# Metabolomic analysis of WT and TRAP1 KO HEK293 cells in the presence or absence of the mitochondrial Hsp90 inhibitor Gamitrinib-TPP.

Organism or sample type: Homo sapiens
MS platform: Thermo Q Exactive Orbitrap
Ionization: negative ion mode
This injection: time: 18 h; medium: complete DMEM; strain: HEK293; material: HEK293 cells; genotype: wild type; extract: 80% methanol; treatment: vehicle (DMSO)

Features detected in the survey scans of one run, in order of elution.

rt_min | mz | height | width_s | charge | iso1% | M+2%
20.96 | 181.010 | 7.9e4 | 8 | - | - | -
20.96 | 156.999 | 7.2e4 | 12 | - | - | -
20.96 | 173.958 | 6.6e4 | 10 | - | - | -
20.96 | 181.947 | 6.3e4 | 43 | - | - | -
20.96 | 176.936 | 6.1e4 | 7 | - | - | -
20.96 | 157.123 | 5.5e4 | 14 | - | - | -
20.96 | 217.003 | 5.5e4 | 11 | - | - | -
20.96 | 328.925 | 5.4e4 | 7 | - | - | -
20.96 | 154.948 | 5.3e4 | 10 | - | - | -
20.96 | 256.992 | 5.1e4 | 7 | - | - | -
20.96 | 76.970 | 5.0e4 | 15 | - | - | -
20.96 | 95.980 | 4.9e4 | 15 | - | - | -
20.96 | 134.973 | 4.6e4 | 33 | - | - | -
20.96 | 406.903 | 4.4e4 | 8 | - | - | -
20.96 | 194.906 | 4.4e4 | 7 | - | - | -
20.96 | 174.955 | 4.3e4 | 10 | - | - | -
20.96 | 167.020 | 4.2e4 | 40 | - | - | -
20.96 | 156.005 | 4.0e4 | 22 | - | - | -
20.96 | 143.992 | 3.8e4 | 8 | - | - | -
20.96 | 250.948 | 3.8e4 | 8 | - | - | -
20.96 | 116.973 | 3.7e4 | 10 | - | - | -
20.96 | 130.957 | 3.6e4 | 12 | - | - | -
20.96 | 131.035 | 3.4e4 | 5 | - | - | -
20.96 | 252.924 | 3.3e4 | 8 | - | - | -
20.96 | 384.992 | 3.3e4 | 8 | - | - | -
20.96 | 208.935 | 3.1e4 | 8 | - | - | -
20.96 | 125.025 | 2.9e4 | 12 | - | - | -
20.96 | 101.981 | 2.9e4 | 52 | - | - | -
20.96 | 200.955 | 2.9e4 | 21 | - | - | -
20.96 | 384.998 | 2.9e4 | 43 | - | - | -
20.96 | 263.036 | 2.6e4 | 14 | - | - | -
20.96 | 154.928 | 2.6e4 | 11 | - | - | -
21.03 | 197.976 | 3.4e5 | 7 | - | - | -
21.03 | 184.961 | 2.0e5 | 13 | - | - | -
21.03 | 83.023 | 1.9e5 | 12 | - | - | -
21.03 | 89.043 | 1.9e5 | 6 | - | - | -
21.03 | 247.973 | 1.7e5 | 5 | - | - | -
21.03 | 78.919 | 1.6e5 | 5 | - | - | -
21.03 | 184.984 | 9.8e4 | 4 | - | - | -
21.05 | 130.015 | 4.5e5 | 14 | - | - | -
